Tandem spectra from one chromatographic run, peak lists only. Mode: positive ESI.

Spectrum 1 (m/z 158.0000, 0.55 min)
78.997 | 7; 97.008 | 43;
106.992 | 37; 111.968 | 3;
125.003 | 100; 134.972 | 2

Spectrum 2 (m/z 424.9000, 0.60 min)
80.948 | 100; 82.945 | 51;
124.898 | 7; 126.896 | 11;
164.930 | 13; 203.053 | 15;
308.764 | 12; 365.034 | 9;
365.105 | 21; 378.998 | 27

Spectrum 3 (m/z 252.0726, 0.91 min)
136.062 | 35; 148.062 | 5;
162.078 | 58; 166.072 | 4;
188.057 | 18; 192.052 | 35;
206.067 | 20; 234.061 | 17;
234.111 | 5; 252.071 | 100

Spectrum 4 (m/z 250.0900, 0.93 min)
148.062 | 15; 186.078 | 5;
204.087 | 5; 214.072 | 3;
220.128 | 4; 232.083 | 100;
250.091 | 26

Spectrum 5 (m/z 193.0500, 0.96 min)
81.034 | 2; 84.057 | 60;
87.026 | 6; 97.028 | 17;
129.037 | 3; 143.016 | 6;
147.048 | 100; 157.032 | 3;
161.027 | 14; 193.053 | 13

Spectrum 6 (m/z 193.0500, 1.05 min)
81.034 | 4; 84.057 | 77;
87.026 | 7; 97.029 | 16;
143.016 | 10; 147.048 | 100;
161.027 | 33; 175.087 | 4;
193.051 | 7

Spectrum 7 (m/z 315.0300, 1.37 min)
115.087 | 11; 149.060 | 3;
199.022 | 6; 227.017 | 72;
251.054 | 2; 255.012 | 3;
273.021 | 18; 297.109 | 2;
297.145 | 2; 315.032 | 100

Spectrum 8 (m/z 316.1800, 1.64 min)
79.055 | 3; 98.060 | 4;
120.081 | 4; 172.097 | 3;
190.108 | 8; 228.020 | 4;
262.144 | 3; 280.154 | 20;
298.165 | 79; 316.176 | 100

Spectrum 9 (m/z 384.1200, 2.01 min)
136.062 | 6; 162.078 | 10;
188.057 | 3; 192.052 | 6;
206.068 | 4; 234.063 | 9;
252.073 | 100; 384.116 | 16

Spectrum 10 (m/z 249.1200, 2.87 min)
188.094 | 5; 203.119 | 6;
216.090 | 8; 231.113 | 100;
249.124 | 45

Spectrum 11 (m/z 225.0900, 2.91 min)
133.076 | 8; 137.071 | 3;
165.066 | 4; 179.082 | 11;
207.077 | 100; 225.089 | 14

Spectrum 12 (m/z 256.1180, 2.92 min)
110.060 | 23; 125.060 | 14;
136.076 | 24; 178.087 | 88;
192.103 | 14; 206.081 | 58;
220.097 | 60; 224.092 | 66;
238.108 | 100; 256.116 | 62

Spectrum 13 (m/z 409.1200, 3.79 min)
285.087 | 30; 289.081 | 25;
303.097 | 20; 313.082 | 32;
315.097 | 23; 331.092 | 100;
349.103 | 63; 359.088 | 20;
391.109 | 21; 409.120 | 18

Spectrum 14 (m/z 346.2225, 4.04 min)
93.070 | 3; 102.055 | 56;
107.086 | 3; 119.086 | 3;
120.066 | 23; 133.101 | 3;
147.117 | 4; 171.118 | 3;
328.213 | 14; 346.225 | 100

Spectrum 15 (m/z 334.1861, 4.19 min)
122.060 | 6; 240.089 | 7;
243.112 | 8; 253.096 | 5;
257.093 | 6; 271.108 | 17;
289.115 | 5; 299.102 | 100;
303.133 | 5; 317.113 | 91

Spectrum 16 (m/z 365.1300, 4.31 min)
245.092 | 38; 259.108 | 9;
263.103 | 30; 287.102 | 22;
291.097 | 13; 305.113 | 100;
315.098 | 7; 323.124 | 38;
333.108 | 31; 365.133 | 65

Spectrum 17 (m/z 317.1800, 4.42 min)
81.070 | 21; 93.070 | 15;
95.086 | 15; 107.086 | 15;
121.065 | 12; 123.117 | 15;
163.076 | 10; 173.134 | 9;
259.152 | 17; 317.185 | 100

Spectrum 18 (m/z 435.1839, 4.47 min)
121.065 | 4; 262.217 | 26;
279.137 | 5; 311.128 | 4;
353.139 | 5; 357.140 | 5;
371.149 | 6; 377.178 | 100;
399.147 | 16; 417.156 | 22

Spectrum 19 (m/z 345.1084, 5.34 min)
215.082 | 57; 229.062 | 10;
243.077 | 38; 243.112 | 8;
271.107 | 54; 283.108 | 22;
299.102 | 100; 317.113 | 21;
327.096 | 7; 345.106 | 60

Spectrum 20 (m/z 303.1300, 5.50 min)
122.060 | 3; 198.091 | 11;
212.108 | 3; 215.118 | 7;
226.087 | 4; 240.102 | 4;
243.113 | 100; 257.129 | 10;
285.123 | 90; 285.149 | 4

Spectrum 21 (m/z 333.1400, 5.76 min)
227.119 | 10; 240.090 | 10;
241.098 | 14; 255.113 | 37;
259.108 | 13; 273.123 | 73;
283.108 | 37; 301.118 | 100;
315.129 | 9; 333.136 | 38

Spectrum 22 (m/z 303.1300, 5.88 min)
163.113 | 5; 189.102 | 5;
215.082 | 4; 229.099 | 5;
229.136 | 9; 243.113 | 22;
247.096 | 5; 257.100 | 22;
257.129 | 69; 285.123 | 100

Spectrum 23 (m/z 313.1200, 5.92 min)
97.065 | 2; 109.065 | 4;
115.075 | 2; 123.080 | 13;
169.086 | 13; 235.131 | 17;
277.141 | 92; 295.152 | 3;
313.117 | 100

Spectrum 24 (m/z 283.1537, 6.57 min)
107.086 | 48; 113.060 | 52;
125.096 | 40; 181.086 | 100;
181.122 | 35; 207.102 | 29;
223.133 | 81; 225.112 | 46;
265.143 | 63; 283.152 | 58

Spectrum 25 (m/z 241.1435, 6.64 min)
109.101 | 58; 113.060 | 90;
121.101 | 87; 123.080 | 90;
137.096 | 100; 149.096 | 77;
177.127 | 79; 195.138 | 95;
205.123 | 62; 223.133 | 64

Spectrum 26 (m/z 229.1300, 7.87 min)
123.081 | 3; 129.070 | 77;
167.086 | 4; 184.112 | 100;
185.116 | 5; 202.123 | 5;
211.126 | 7; 229.133 | 17

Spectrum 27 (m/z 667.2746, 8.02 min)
132.042 | 5; 204.064 | 100;
205.071 | 4; 259.817 | 3;
327.132 | 58; 364.140 | 70;
549.487 | 3; 623.355 | 15;
635.250 | 5; 667.269 | 53

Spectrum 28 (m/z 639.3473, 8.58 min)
145.074 | 4; 197.116 | 10;
233.053 | 4; 255.157 | 17;
273.167 | 6; 363.189 | 11;
407.180 | 5; 421.231 | 13;
465.222 | 6; 639.347 | 100

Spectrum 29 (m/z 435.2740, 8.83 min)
95.049 | 6; 109.101 | 8;
123.081 | 8; 135.081 | 7;
165.128 | 16; 191.143 | 40;
207.139 | 12; 221.154 | 12;
417.265 | 8; 435.278 | 100

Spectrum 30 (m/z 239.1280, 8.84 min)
121.101 | 74; 123.081 | 87;
133.101 | 83; 153.055 | 75;
161.133 | 59; 163.112 | 73;
165.055 | 60; 179.106 | 61;
221.118 | 100; 221.154 | 67

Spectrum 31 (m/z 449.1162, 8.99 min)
125.096 | 10; 291.192 | 6;
293.172 | 4; 321.204 | 100;
449.119 | 12

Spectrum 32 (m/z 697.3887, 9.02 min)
255.157 | 10; 273.168 | 3;
313.199 | 10; 371.241 | 11;
421.231 | 7; 429.280 | 5;
465.220 | 4; 479.275 | 3;
537.315 | 3; 697.389 | 100

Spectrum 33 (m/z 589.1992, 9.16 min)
182.998 | 4; 201.007 | 5;
207.139 | 4; 264.969 | 13;
282.980 | 28; 289.148 | 29;
300.991 | 12; 307.159 | 23;
553.886 | 4; 589.199 | 100

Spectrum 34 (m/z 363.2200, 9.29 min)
79.055 | 1; 97.065 | 1;
109.065 | 1; 123.081 | 1;
275.198 | 48; 301.214 | 17;
317.209 | 7; 345.205 | 26;
363.215 | 100

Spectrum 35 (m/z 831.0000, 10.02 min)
101.060 | 7; 185.042 | 6;
316.342 | 6; 369.435 | 5;
425.177 | 9; 503.224 | 100;
505.240 | 58; 531.188 | 7;
667.118 | 20; 811.268 | 6

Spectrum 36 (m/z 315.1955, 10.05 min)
97.065 | 19; 111.044 | 24;
119.086 | 15; 125.060 | 50;
143.071 | 18; 147.117 | 22;
153.055 | 17; 185.133 | 35;
297.185 | 30; 315.193 | 100

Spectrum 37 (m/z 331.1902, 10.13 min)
79.054 | 21; 97.065 | 22;
105.070 | 21; 109.029 | 22;
119.086 | 23; 125.060 | 21;
145.101 | 24; 147.117 | 29;
313.180 | 32; 331.189 | 100

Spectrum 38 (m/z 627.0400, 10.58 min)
371.220 | 100; 499.130 | 11

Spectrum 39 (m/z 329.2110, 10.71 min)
79.054 | 28; 81.070 | 20;
91.054 | 29; 93.070 | 27;
105.070 | 39; 119.085 | 35;
131.085 | 27; 147.081 | 22;
294.251 | 20; 329.208 | 100

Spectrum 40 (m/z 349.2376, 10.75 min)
79.055 | 6; 81.070 | 8;
95.086 | 13; 109.101 | 13;
119.086 | 7; 121.101 | 15;
123.080 | 18; 125.060 | 23;
153.055 | 8; 349.235 | 100

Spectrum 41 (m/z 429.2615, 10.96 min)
81.070 | 5; 95.086 | 5;
109.101 | 10; 123.081 | 11;
123.117 | 5; 129.834 | 5;
135.117 | 6; 302.294 | 5;
371.166 | 5; 429.257 | 100

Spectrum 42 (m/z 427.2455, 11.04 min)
107.145 | 2; 109.101 | 6;
166.107 | 3; 247.150 | 3;
315.122 | 3; 315.157 | 12;
400.945 | 3; 409.275 | 3;
427.243 | 100

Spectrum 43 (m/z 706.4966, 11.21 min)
327.077 | 13; 383.142 | 30;
439.204 | 56; 495.267 | 100;
551.329 | 55; 607.392 | 65;
663.455 | 41

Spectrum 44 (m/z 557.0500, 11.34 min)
165.070 | 22; 179.085 | 29;
193.101 | 20; 194.109 | 65;
196.996 | 87; 198.994 | 100;
273.027 | 77; 275.025 | 77;
339.138 | 16; 395.200 | 32

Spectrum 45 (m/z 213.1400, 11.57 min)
113.017 | 1; 129.048 | 17;
131.027 | 4; 145.043 | 29;
147.022 | 2; 179.100 | 7;
195.095 | 1; 195.131 | 17;
197.111 | 9; 213.142 | 100

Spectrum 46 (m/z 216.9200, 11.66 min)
80.948 | 100; 90.977 | 27;
107.967 | 2

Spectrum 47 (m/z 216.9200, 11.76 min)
80.948 | 100; 90.977 | 28;
107.967 | 2

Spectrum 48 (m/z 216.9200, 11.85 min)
80.948 | 100; 90.977 | 27;
107.967 | 4

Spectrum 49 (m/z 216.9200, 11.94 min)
80.948 | 100; 90.977 | 28;
107.967 | 3

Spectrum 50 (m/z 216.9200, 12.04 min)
80.948 | 100; 90.977 | 27;
107.967 | 3

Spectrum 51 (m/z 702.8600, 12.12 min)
90.977 | 43; 158.964 | 56;
226.952 | 100; 294.938 | 5;
362.927 | 21; 430.914 | 5

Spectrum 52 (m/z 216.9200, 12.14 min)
80.948 | 100; 90.977 | 29;
107.967 | 2

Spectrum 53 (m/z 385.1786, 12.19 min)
107.967 | 2; 324.326 | 100;
385.179 | 55

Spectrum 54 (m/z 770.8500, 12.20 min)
90.977 | 33; 158.964 | 49;
226.952 | 100; 294.939 | 2;
362.927 | 20; 430.913 | 8

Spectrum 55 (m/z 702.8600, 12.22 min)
90.977 | 36; 158.964 | 54;
226.952 | 100; 294.938 | 4;
362.927 | 18; 430.914 | 4

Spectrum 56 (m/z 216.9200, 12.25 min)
80.948 | 100; 90.977 | 27

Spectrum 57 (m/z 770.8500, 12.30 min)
90.977 | 32; 158.964 | 49;
226.952 | 100; 294.938 | 5;
362.927 | 24; 430.913 | 10

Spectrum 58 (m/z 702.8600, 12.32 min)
90.977 | 45; 158.964 | 58;
226.952 | 100; 294.939 | 5;
362.927 | 19; 430.912 | 7

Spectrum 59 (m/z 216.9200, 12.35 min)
80.948 | 100; 90.977 | 29;
107.967 | 2

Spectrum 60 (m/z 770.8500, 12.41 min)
90.977 | 35; 158.964 | 50;
226.952 | 100; 294.940 | 3;
362.927 | 22; 430.915 | 10

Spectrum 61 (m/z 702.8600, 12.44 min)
90.977 | 39; 158.964 | 55;
226.952 | 100; 294.938 | 5;
362.927 | 23; 430.914 | 6

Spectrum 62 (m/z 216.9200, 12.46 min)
80.948 | 100; 90.977 | 28

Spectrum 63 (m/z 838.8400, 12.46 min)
90.977 | 30; 158.964 | 47;
226.952 | 100; 294.939 | 6;
362.927 | 24; 430.914 | 20

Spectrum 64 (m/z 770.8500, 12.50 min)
90.977 | 40; 158.964 | 51;
226.952 | 100; 294.939 | 4;
362.927 | 24; 430.914 | 11

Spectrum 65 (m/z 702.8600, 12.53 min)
90.977 | 38; 158.964 | 51;
226.952 | 100; 294.939 | 5;
362.927 | 22; 430.914 | 4

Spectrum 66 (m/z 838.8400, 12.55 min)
90.977 | 29; 158.964 | 40;
226.952 | 100; 294.939 | 5;
362.927 | 25; 430.914 | 16

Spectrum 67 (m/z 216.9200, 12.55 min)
80.948 | 100; 90.977 | 27

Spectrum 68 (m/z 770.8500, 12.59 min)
90.977 | 37; 158.964 | 50;
226.952 | 100; 294.938 | 4;
362.927 | 23; 430.913 | 9

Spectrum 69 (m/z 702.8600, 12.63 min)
90.977 | 42; 158.964 | 50;
226.952 | 100; 294.939 | 6;
362.927 | 20; 430.917 | 5

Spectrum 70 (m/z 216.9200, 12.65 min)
80.948 | 100; 90.977 | 26

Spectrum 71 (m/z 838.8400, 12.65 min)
90.977 | 26; 158.964 | 42;
226.952 | 100; 294.938 | 5;
362.927 | 25; 430.913 | 17

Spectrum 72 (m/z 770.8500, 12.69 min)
90.977 | 33; 158.964 | 50;
226.952 | 100; 294.939 | 5;
362.927 | 22; 430.915 | 10

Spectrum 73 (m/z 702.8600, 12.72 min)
90.977 | 38; 158.964 | 51;
226.952 | 100; 294.938 | 4;
362.927 | 19; 430.914 | 5

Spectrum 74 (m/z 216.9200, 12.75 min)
80.948 | 100; 90.977 | 27;
107.967 | 2

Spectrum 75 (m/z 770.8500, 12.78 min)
90.977 | 32; 158.964 | 50;
226.952 | 100; 294.940 | 4;
362.927 | 22; 430.915 | 10

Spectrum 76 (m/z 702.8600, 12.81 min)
90.977 | 41; 158.964 | 53;
226.952 | 100; 294.938 | 5;
362.927 | 20; 430.915 | 4

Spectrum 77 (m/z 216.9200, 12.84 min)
80.948 | 100; 90.977 | 26;
107.967 | 2

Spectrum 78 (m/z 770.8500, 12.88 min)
90.977 | 40; 158.964 | 55;
226.952 | 100; 294.939 | 5;
362.927 | 22; 430.914 | 11

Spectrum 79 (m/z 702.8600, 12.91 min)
90.977 | 40; 158.964 | 54;
226.952 | 100; 294.938 | 5;
362.927 | 22; 430.915 | 5

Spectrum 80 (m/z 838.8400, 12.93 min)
90.977 | 29; 158.964 | 45;
226.952 | 100; 294.939 | 5;
362.927 | 28; 430.915 | 19

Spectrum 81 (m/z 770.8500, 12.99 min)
90.977 | 34; 158.964 | 45;
226.952 | 100; 294.939 | 4;
362.927 | 23; 430.914 | 11

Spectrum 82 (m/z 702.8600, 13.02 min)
90.977 | 42; 158.964 | 52;
226.952 | 100; 294.939 | 6;
362.927 | 20; 430.915 | 6

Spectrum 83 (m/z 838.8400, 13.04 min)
90.977 | 29; 158.964 | 45;
226.952 | 100; 294.939 | 5;
362.927 | 22; 430.914 | 16

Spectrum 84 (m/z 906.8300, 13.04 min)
90.977 | 29; 158.964 | 49;
226.952 | 100; 294.939 | 4;
362.927 | 25; 430.915 | 19;
498.902 | 4

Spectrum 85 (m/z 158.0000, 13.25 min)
78.997 | 7; 97.008 | 47;
106.992 | 35; 111.968 | 4;
115.964 | 2; 116.961 | 2;
125.003 | 100; 130.008 | 2;
134.972 | 3; 148.019 | 3

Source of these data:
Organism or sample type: Pseudo-nitzschia hasleana
Mass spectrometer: Q-Exactive
Study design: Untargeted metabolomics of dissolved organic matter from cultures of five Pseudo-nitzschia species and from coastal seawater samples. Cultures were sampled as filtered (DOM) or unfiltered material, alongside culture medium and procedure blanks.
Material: culture dissolved organic matter
Extract: filtered (DOM)
Dataset: Pseudonitzschia Metabolomes
Repository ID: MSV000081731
